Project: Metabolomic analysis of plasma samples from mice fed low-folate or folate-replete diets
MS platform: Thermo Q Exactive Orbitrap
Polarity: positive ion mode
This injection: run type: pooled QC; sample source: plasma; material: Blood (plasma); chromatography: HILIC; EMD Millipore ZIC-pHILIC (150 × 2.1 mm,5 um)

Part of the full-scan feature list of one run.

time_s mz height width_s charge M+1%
161 238.063 1.2e5 35 - -
161 873.771 1.0e5 135 - -
161 896.768 1.0e5 49 - -
161 344.228 8.7e4 7 - -
161 227.184 6.8e4 7 - -
161 154.098 6.0e4 11 - -
162 162.076 4.1e5 32 - -
162 217.107 3.0e5 43 - -
162 139.075 1.0e5 42 - -
162 237.149 8.3e4 10 - -
162 167.101 7.7e4 14 - -
162 253.180 6.6e4 30 - -
162 421.322 5.8e4 8 - -
162 97.076 5.8e4 14 - -
162 127.112 5.8e4 18 - -
163 371.315 1.1e5 84 - -
163 899.787 9.0e4 105 - -
163 88.039 8.1e4 16 - -
163 224.126 6.8e4 12 - -
164 132.102 2.5e5 19 - -
164 875.787 1.9e5 35 - -
164 254.194 1.6e5 20 - -
164 127.039 1.4e5 12 - -
164 144.102 1.3e5 46 - -
164 114.066 7.3e4 12 - -
166 84.508 1.3e5 11 - -
166 173.129 1.1e5 20 - -
166 279.232 6.3e4 10 - -
167 872.768 1.6e5 34 - -
167 144.927 6.2e4 7 - -
168 158.045 4.3e5 31 - -
168 202.190 2.7e5 18 - -
168 203.178 1.5e5 17 - -
168 193.159 1.1e5 157 - -
168 166.144 1.0e5 24 - -
168 167.034 1.0e5 105 - -
168 90.066 6.8e4 23 - -
168 79.021 5.7e4 13 - -
169 212.014 1.6e5 13 - -
169 186.076 1.3e5 34 - -
169 182.118 1.2e5 42 - -
169 186.113 8.1e4 25 - -
169 83.049 8.1e4 23 - -
169 237.123 8.0e4 30 - -
169 225.123 7.5e4 28 - -
169 186.149 6.9e4 47 - -
169 181.086 6.3e4 19 - -
169 127.075 5.4e4 5 - -
170 102.091 3.3e5 20 - -
170 245.095 2.3e5 20 - -
170 181.097 1.8e5 30 - -
170 848.767 1.4e5 32 - -
170 256.074 1.2e5 24 - -
170 149.096 8.3e4 40 - -
170 181.122 7.4e4 43 - -
170 878.807 6.3e4 10 - -
172 226.069 5.1e5 31 - -
172 251.103 2.5e5 25 - -
172 208.155 1.7e5 32 - -
172 85.065 1.4e5 20 - -
172 199.097 7.7e4 26 - -
172 98.984 7.2e4 62 - -
172 258.170 6.4e4 19 - -
172 288.144 6.3e4 7 - -
173 202.170 3.0e5 22 - -
173 203.178 1.5e5 8 - -
173 154.123 1.5e5 41 - -
173 202.193 1.3e5 8 - -
173 201.087 7.4e4 16 - -
173 246.134 7.3e4 55 - -
174 202.256 1.4e5 19 - -
174 155.082 1.1e5 25 - -
174 202.164 9.2e4 10 - -
174 84.396 8.4e4 33 - -
174 146.060 8.2e4 33 - -
174 220.133 6.0e4 11 - -
175 211.108 8.7e4 20 - -
175 152.082 7.3e4 50 - -
176 212.105 3.3e5 24 - -
176 192.069 1.7e5 22 - -
176 135.106 1.5e5 30 - -
176 204.187 1.3e5 10 - -
176 155.070 8.8e4 30 - -
176 119.090 7.1e4 10 - -
178 105.034 1.4e5 20 - -
178 178.107 1.3e5 14 - -
178 206.175 1.2e5 22 - -
178 314.180 1.1e5 49 - -
178 232.118 7.6e4 64 - -
179 218.139 3.5e5 29 - -
179 235.119 2.3e5 18 - -
179 180.066 2.0e5 19 - -
179 175.087 1.9e5 28 - -
179 212.128 1.7e5 24 - -
179 248.150 1.1e5 23 - -
179 433.126 1.1e5 24 - -
179 127.087 8.6e4 35 - -
179 850.782 7.2e4 10 - -
179 95.085 7.0e4 17 - -
179 264.123 6.5e4 18 - -
179 243.134 5.4e4 16 - -
180 127.050 3.4e5 16 - -
180 157.170 3.3e5 41 - -
180 124.053 1.8e5 12 - -
180 173.081 1.5e5 47 - -
180 394.189 1.0e5 23 - -
180 175.148 7.6e4 56 - -
180 227.103 7.4e4 20 - -
181 190.050 5.9e5 20 1 14
181 212.105 3.2e5 19 - -
181 181.061 1.1e5 20 - -
181 421.199 7.8e4 40 - -
181 176.118 7.6e4 13 - -
181 257.165 7.1e4 18 - -
181 262.144 7.0e4 30 - -
183 128.954 2.1e5 131 - -
183 270.316 2.0e5 66 - -
183 212.178 1.7e5 34 - -
183 402.112 1.7e5 36 - -
183 233.113 8.7e4 53 - -
183 144.928 8.7e4 30 - -
183 200.084 8.2e4 13 - -
183 83.085 7.3e4 19 - -
183 121.028 6.5e4 28 - -
184 225.110 1.5e5 24 - -
184 107.086 1.4e5 30 - -
184 175.048 6.4e4 7 - -
184 757.555 5.7e4 10 - -
184 117.066 5.4e4 12 - -
185 144.066 2.9e5 26 - -
185 188.071 2.3e5 18 - -
185 150.058 1.7e5 17 - -
185 167.093 1.7e5 17 - -
185 177.066 1.7e5 13 - -
185 212.011 1.4e5 7 - -
185 229.097 1.3e5 17 - -
185 138.066 1.2e5 67 - -
185 205.097 1.0e5 20 - -
185 141.066 9.0e4 112 - -
185 436.160 9.0e4 22 - -
185 185.117 8.6e4 55 - -
185 240.122 7.6e4 7 - -
185 122.060 7.4e4 14 - -
185 260.149 6.4e4 19 - -
186 201.102 2.2e5 19 - -
186 253.128 1.4e5 29 - -
186 97.040 1.1e5 90 - -
186 382.877 1.1e5 76 - -
186 159.113 8.7e4 39 - -
186 452.322 8.2e4 89 - -
186 114.055 7.9e4 57 - -
186 380.173 7.9e4 23 - -
186 252.997 7.0e4 8 - -
187 226.107 1.3e5 59 - -
187 125.060 9.7e4 19 - -
187 126.055 9.6e4 66 - -
187 141.091 9.4e4 114 - -
187 515.988 7.0e4 11 - -
187 140.034 6.9e4 12 - -
189 192.087 1.4e5 14 - -
189 220.108 1.3e5 19 - -
189 135.096 1.2e5 10 - -
189 269.090 1.0e5 22 - -
189 147.081 6.4e4 55 - -
189 131.086 5.8e4 16 - -
190 432.123 3.8e5 26 - -
190 199.108 1.3e5 29 - -
190 223.118 9.4e4 31 - -
190 203.058 6.6e4 12 - -
191 143.126 2.1e5 29 - -
191 247.173 1.4e5 23 - -
191 159.092 1.4e5 18 - -
191 280.154 1.3e5 25 - -
191 87.399 1.2e5 25 - -
191 229.118 9.3e4 58 - -
191 223.052 8.5e4 25 - -
191 227.139 7.2e4 31 - -
191 125.000 5.4e4 20 - -
192 135.081 3.8e5 28 - -
192 154.086 3.0e5 18 - -
192 212.013 1.5e5 42 - -
192 272.186 6.7e4 23 - -
192 100.039 6.5e4 33 - -
192 157.052 6.4e4 5 - -
192 81.070 6.4e4 42 - -
192 441.225 5.6e4 19 - -
193 125.116 1.5e5 25 - -
193 228.232 1.3e5 51 - -
193 202.050 1.0e5 14 - -
193 157.097 8.7e4 90 - -
193 133.101 6.9e4 35 - -
193 406.223 5.9e4 14 - -
193 136.108 5.9e4 24 - -
195 152.107 4.2e5 27 - -
195 240.179 2.2e5 22 - -
195 212.081 1.4e5 31 - -
195 250.094 1.3e5 16 - -
195 197.154 7.1e4 11 - -
195 178.053 6.5e4 12 - -
196 135.107 1.3e5 36 - -
196 140.071 6.1e4 20 - -
197 112.076 1.3e5 18 - -
197 168.102 1.2e5 48 - -
197 401.247 1.1e5 190 - -
197 406.203 8.9e4 101 - -
197 123.040 8.6e4 125 - -
197 195.088 6.5e4 7 - -
198 128.071 3.2e5 53 - -
198 244.154 2.5e5 30 - -
198 252.049 8.5e4 91 - -
198 154.094 7.6e4 27 - -
198 251.054 7.3e4 66 - -
198 226.084 7.0e4 20 - -
198 233.186 6.4e4 17 - -
198 714.617 6.1e4 13 - -
198 240.123 5.8e4 18 - -
198 95.085 5.5e4 10 - -
199 135.097 1.1e5 7 - -
199 97.101 7.5e4 40 - -
199 322.910 7.5e4 42 - -
199 184.170 6.7e4 12 - -
199 211.108 5.7e4 18 - -
201 242.223 1.5e5 46 - -
201 149.071 9.1e4 51 - -
201 277.180 6.4e4 40 - -
202 225.123 6.8e4 18 - -
202 209.129 6.1e4 7 - -
202 338.342 5.7e4 10 - -
203 167.082 1.7e5 47 - -
203 828.417 1.4e5 11 - -
203 279.134 9.9e4 36 - -
203 135.060 9.3e4 99 - -
203 111.117 6.2e4 10 - -
203 518.901 5.8e4 17 - -
203 815.633 5.7e4 23 - -
203 82.065 5.7e4 16 - -
204 135.096 1.5e5 18 - -
204 146.081 1.2e5 45 - -
204 881.754 6.4e4 23 - -
205 127.039 2.1e5 17 - -
205 391.960 1.6e5 150 - -
205 253.180 7.4e4 24 - -
205 504.862 6.1e4 18 - -
205 833.759 6.0e4 8 - -
205 125.036 5.6e4 19 - -
207 212.105 3.1e5 22 - -
207 130.065 2.5e5 60 - -
207 135.107 1.4e5 27 - -
207 263.139 8.5e4 40 - -
207 922.783 6.6e4 5 - -
207 169.122 6.1e4 45 - -
207 153.132 5.6e4 7 - -
207 172.170 5.5e4 24 - -
208 185.092 4.3e5 25 - -
208 285.084 8.2e4 23 - -
208 254.140 6.5e4 70 - -
208 140.107 5.5e4 22 - -
209 151.075 6.8e4 23 - -
210 212.087 3.6e5 51 - -
210 160.133 2.6e5 22 - -
210 212.080 1.3e5 25 - -
210 263.102 1.3e5 22 - -
210 200.165 8.9e4 101 - -
210 181.134 6.9e4 7 - -
210 186.160 6.4e4 42 - -
210 515.988 5.8e4 11 - -
211 156.063 5.0e5 16 - -
211 233.092 3.3e5 21 - -
211 211.144 1.6e5 28 - -
211 167.070 8.2e4 14 - -
211 331.150 7.2e4 19 - -
211 222.113 5.8e4 17 - -
211 120.056 5.6e4 29 - -
213 112.051 2.5e5 22 - -
213 195.077 1.6e5 22 - -
213 169.134 8.2e4 133 - -
213 421.173 7.3e4 78 - -
213 242.284 7.3e4 47 - -
213 181.086 7.1e4 27 - -
213 113.035 6.7e4 13 - -
213 233.151 6.6e4 23 - -
213 184.058 6.2e4 8 - -
213 252.997 5.8e4 42 - -
213 332.186 5.5e4 21 - -
214 109.032 5.7e4 11 - -
215 114.128 1.1e5 29 - -
215 71.085 5.5e4 16 - -
216 245.149 1.4e5 57 - -
216 87.399 9.2e4 11 - -
216 153.132 6.6e4 30 - -
216 474.893 6.6e4 12 - -
217 286.103 2.6e5 21 - -
217 135.096 1.7e5 30 - -
217 135.097 1.2e5 12 - -
217 420.332 1.2e5 84 - -
217 192.131 9.3e4 184 - -
217 322.910 7.9e4 22 - -
217 85.028 7.2e4 17 - -
217 147.102 5.7e4 35 - -
219 243.207 3.1e5 31 - -
219 204.123 3.1e5 27 - -
219 261.121 2.0e5 116 - -
219 135.106 1.4e5 63 - -
219 850.782 9.2e4 100 - -
219 897.771 8.8e4 36 - -
219 178.107 8.2e4 16 - -
219 205.118 7.4e4 60 - -
219 159.092 6.9e4 14 - -
219 319.166 6.5e4 37 - -
220 413.137 2.6e5 38 - -
220 377.145 1.2e5 25 - -
220 120.044 1.1e5 21 - -
220 96.064 7.8e4 59 - -
220 127.112 6.0e4 29 - -
221 143.154 7.5e4 55 - -
221 258.153 5.5e4 19 - -
222 212.081 1.6e5 32 - -
222 877.803 1.6e5 118 - -
222 427.117 1.1e5 24 - -
222 87.399 8.9e4 47 - -
222 240.102 8.7e4 24 - -
222 251.160 6.3e4 17 - -
222 127.087 6.1e4 23 - -
222 515.988 5.9e4 14 - -
222 181.122 5.8e4 18 - -
224 160.097 2.2e5 22 - -
224 229.155 1.8e5 42 - -
224 396.916 1.7e5 132 - -
224 86.096 7.6e4 58 - -
224 421.200 7.2e4 53 - -
224 304.248 7.0e4 23 - -
224 262.144 6.5e4 34 - -
224 849.771 6.4e4 77 - -
224 272.078 6.3e4 14 - -
224 153.127 6.2e4 14 - -
224 359.131 5.6e4 11 - -
225 151.062 1.6e5 23 - -
225 518.901 8.2e4 55 - -
225 132.102 8.0e4 30 - -
225 922.783 5.8e4 12 - -
225 113.060 5.6e4 57 - -
226 150.113 6.0e5 21 1 10
226 118.123 3.2e5 18 - -
226 212.105 3.1e5 24 - -
226 209.102 1.5e5 25 - -
226 158.027 7.9e4 19 - -
226 212.165 7.7e4 40 - -
226 903.818 7.5e4 96 - -
226 281.150 6.2e4 24 - -
226 216.123 5.7e4 30 - -
226 714.617 5.4e4 12 - -
227 394.189 6.3e4 30 - -
228 271.075 4.5e5 23 - -
228 124.039 4.3e5 22 - -
230 231.134 1.7e5 32 - -
231 135.096 1.4e5 7 - -
231 244.119 8.1e4 126 - -
231 253.180 6.9e4 24 - -
231 282.010 6.6e4 12 - -
231 146.060 6.1e4 48 - -
231 414.141 6.0e4 18 - -
231 79.021 5.9e4 36 - -
232 234.134 9.5e4 40 - -
232 212.112 7.9e4 8 - -
232 288.144 5.9e4 47 - -
232 166.117 5.8e4 63 - -
232 462.146 5.5e4 20 - -
233 315.253 5.4e4 18 - -
234 163.097 6.0e4 14 - -
234 338.161 5.9e4 24 - -
234 244.933 5.8e4 11 - -
234 97.076 5.5e4 53 - -
234 328.202 5.4e4 17 - -
237 120.066 1.6e5 19 - -
237 881.754 8.6e4 26 - -
237 137.071 6.9e4 42 - -
237 194.137 5.7e4 32 - -
237 209.154 5.5e4 14 - -
238 188.071 8.8e4 22 - -
239 110.096 1.6e5 25 - -
239 175.148 8.0e4 83 - -
239 255.134 7.2e4 40 - -
239 172.170 5.7e4 22 - -
239 318.300 5.6e4 26 - -
240 206.081 4.3e5 16 - -
240 137.046 4.2e5 17 - -
240 876.799 2.5e5 161 - -
240 199.169 1.6e5 197 - -
240 268.104 1.3e5 23 - -
240 318.938 9.3e4 18 - -
240 878.808 7.1e4 65 - -
240 254.102 6.0e4 14 - -
240 922.784 6.0e4 16 - -
240 474.893 5.7e4 42 - -
242 169.061 2.1e5 25 - -
242 253.093 1.4e5 16 - -
242 157.086 8.7e4 31 - -
242 133.052 8.6e4 12 - -
242 243.134 7.5e4 62 - -
242 95.085 6.4e4 50 - -
